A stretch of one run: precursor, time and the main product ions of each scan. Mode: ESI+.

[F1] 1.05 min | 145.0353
60.9869:1;62.9294:1;78.9972:3;84.9598:31;97.0078:10;102.9700:4;103.9557:1;104.0087:4;118.0650:6;121.9663:6;
122.0192:100;126.9554:6

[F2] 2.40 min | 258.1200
121.0884:12;140.0681:100;148.9196:10;164.8692:13

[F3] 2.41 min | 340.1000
72.8955:7;164.0704:100;237.1091:7;293.1113:6

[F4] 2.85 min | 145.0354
62.9294:3;78.9973:3;84.9598:12;97.0076:7;102.9703:2;104.0088:3;117.0698:7;120.0237:2;120.9649:3;121.9661:11;
122.0193:100;126.9557:3;145.0353:2

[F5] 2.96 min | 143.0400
59.9307:5;60.9582:5;60.9869:5;61.9281:1;70.9582:2;72.9373:1;78.9971:6;83.9298:1;84.9598:38;97.0077:25;
102.0131:14;102.9703:5;103.0543:1;116.9721:1;118.9676:21;119.9682:4;120.0236:100;120.9650:11;128.0619:5;143.0396:2

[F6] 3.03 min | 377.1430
58.0247:5;127.1716:6;186.1032:6;214.0988:6;229.0977:7;239.0839:6;242.0788:5;244.0958:45;257.1035:100;360.1203:33

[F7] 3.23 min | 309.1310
50.9594:4;74.9192:3;75.0781:3;77.9527:3;82.0205:4;153.0416:5;153.1567:4;245.0484:19;291.1235:5;291.1569:6;
309.1318:100

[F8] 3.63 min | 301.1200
51.9736:2;58.9899:3;67.0546:3;84.0445:5;129.0548:5;133.8883:3;227.1182:19;237.9084:16;240.0891:7;241.0980:23;
255.1126:100;256.1162:5;260.0361:3;278.0499:6;283.1078:34;301.1174:6

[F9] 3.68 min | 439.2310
51.7919:5;53.5037:5;54.8757:5;56.8450:5;66.9521:5;119.3421:6;129.0543:12;439.2302:100

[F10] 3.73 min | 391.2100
65.0721:6;315.0713:6;346.2811:6;359.1245:12;391.2101:100

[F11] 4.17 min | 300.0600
67.0544:5;72.9372:8;79.0738:5;121.0650:5;133.0644:6;168.9209:6;207.8763:10;227.0374:7;235.8712:11;243.0319:7;
245.0476:100;246.0510:6;271.1333:5

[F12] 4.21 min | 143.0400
55.0547:4;56.9653:4;59.9307:13;60.9581:10;61.9282:6;70.0129:3;70.9581:4;78.9972:6;79.0181:11;84.9598:27;
88.0233:5;97.0076:27;100.9571:4;102.0131:11;102.9705:5;103.0542:4;116.9720:5;118.9674:64;119.9677:12;120.0236:100;
120.9650:29;128.0621:15

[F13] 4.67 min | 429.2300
79.0550:4;98.1063:3;106.9368:4;140.1870:3;187.0776:3;223.7937:4;259.2061:4;276.2329:7;318.2427:4;339.2977:4;
368.2826:15;410.2949:7;429.2256:100

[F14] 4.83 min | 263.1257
55.0547:3;79.0544:5;81.0336:3;81.0701:5;91.0542:4;93.0699:6;95.0854:4;107.0854:7;117.0700:6;119.0855:3;
121.0646:5;121.1010:5;129.9485:3;145.1004:3;161.1324:3;178.0794:3;204.1175:3;213.0919:4;218.1241:3;224.1927:3;
249.8389:3;263.1251:100

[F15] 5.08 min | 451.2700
53.0755:4;53.0791:4;58.9275:4;151.0570:5;155.8241:5;184.0729:12;319.1888:8;326.1292:5;451.2707:100

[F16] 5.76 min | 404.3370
93.0700:26;174.8872:18;174.9578:18;184.0730:66;187.1330:18;294.9222:21;295.2989:18;317.1351:74;343.2251:100;387.2182:20

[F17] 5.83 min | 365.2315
55.0183:5;55.0548:7;67.0546:8;69.0701:6;71.0856:6;81.0700:6;85.0649:38;91.0544:6;93.0698:6;95.0491:9;
99.0805:6;101.0597:6;105.0697:5;107.0489:5;111.0439:5;125.0960:9;127.0752:27;177.1271:5;265.1407:7;297.1844:5;
315.1949:5;365.2300:100

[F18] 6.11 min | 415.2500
81.0701:4;184.0727:10;213.0153:3;328.0151:3;371.9450:3;415.2455:100

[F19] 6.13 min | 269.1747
57.0340:34;67.0546:74;69.0702:24;71.0495:10;79.0543:33;81.0700:100;83.0855:26;85.0648:8;91.0542:22;93.0700:72;
95.0855:29;97.0649:17;107.0854:35;117.0695:18;121.1012:22;131.0855:9;133.1011:10;135.1167:11;149.1330:50;159.1167:11;
195.1376:10;269.1720:56

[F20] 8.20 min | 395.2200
116.9719:46;116.9842:29;131.0000:28;145.0157:29;158.9950:54;167.0367:18;170.9948:32;173.0107:73;174.9898:94;177.0055:45;
181.0521:22;185.0109:29;187.0267:22;189.0054:81;191.0207:19;195.0677:19;199.0257:24;203.0211:31;209.0832:21;313.1668:48;
331.1776:100;349.1887:45

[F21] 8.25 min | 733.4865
86.0965:12;184.0733:100;193.2327:3;269.1363:16;323.1436:3;450.9322:3

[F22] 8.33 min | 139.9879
57.9352:19;72.9374:1;74.0966:9;98.9613:8;116.9719:100;126.9673:1;139.9878:4

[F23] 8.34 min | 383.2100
132.9957:23;169.0314:7;172.9908:14;176.9860:50;183.0479:12;185.0068:6;187.0058:48;188.0106:6;191.0013:100;192.0025:12;
192.9978:6;197.0633:12;201.0214:28;205.0171:61;215.0374:11;219.0332:6;225.0949:6;282.2534:6;339.1619:11;341.1783:13;
342.1799:10;343.1768:7

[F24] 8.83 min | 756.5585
57.0011:4;81.0702:5;86.0965:24;126.0200:5;144.8212:5;146.9818:26;153.8982:6;184.0734:100;517.5290:5;583.0135:6

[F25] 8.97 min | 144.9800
62.9294:21;80.9394:1;103.9555:12;120.9648:3;121.9661:100;122.9642:1;144.9820:4

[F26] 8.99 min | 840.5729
86.0964:37;146.9820:11;184.0731:100;193.8699:7;731.6171:6;784.0606:6

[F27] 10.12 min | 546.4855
111.0363:5;115.8884:5;148.1929:5;196.1716:6;214.2076:4;257.9647:5;273.3086:6;305.1396:11;390.8374:6;516.9614:5;
546.4844:100

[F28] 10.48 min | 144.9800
62.9295:20;80.9396:1;103.9555:12;121.9661:100;122.9696:2;144.9821:3

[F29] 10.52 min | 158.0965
90.9767:33;117.9590:6;158.0964:100

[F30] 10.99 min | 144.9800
62.9294:21;103.9556:12;121.9661:100;131.9619:1;144.9821:4

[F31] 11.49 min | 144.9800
62.9295:18;103.9556:11;121.9661:100;144.9819:5

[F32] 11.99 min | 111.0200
55.9349:9;57.9352:2;68.9628:3;69.9343:19;70.9421:31;70.9581:65;71.9294:2;72.9374:5;77.9989:22;78.9990:3;
87.0041:100;88.0043:84;88.9524:11;88.9684:22;89.0019:16;90.9477:5;96.0093:7;97.0095:31;98.0071:6;106.9630:2;
106.9790:2;108.9582:2

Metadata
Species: Mus musculus
Mass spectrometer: Q Exactive
Method: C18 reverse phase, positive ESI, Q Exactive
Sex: female
Extract: methanol-water (1:1)
Study: ABX 3D Mouse Plates 17-21
Keywords: Antibiotics, mouse models
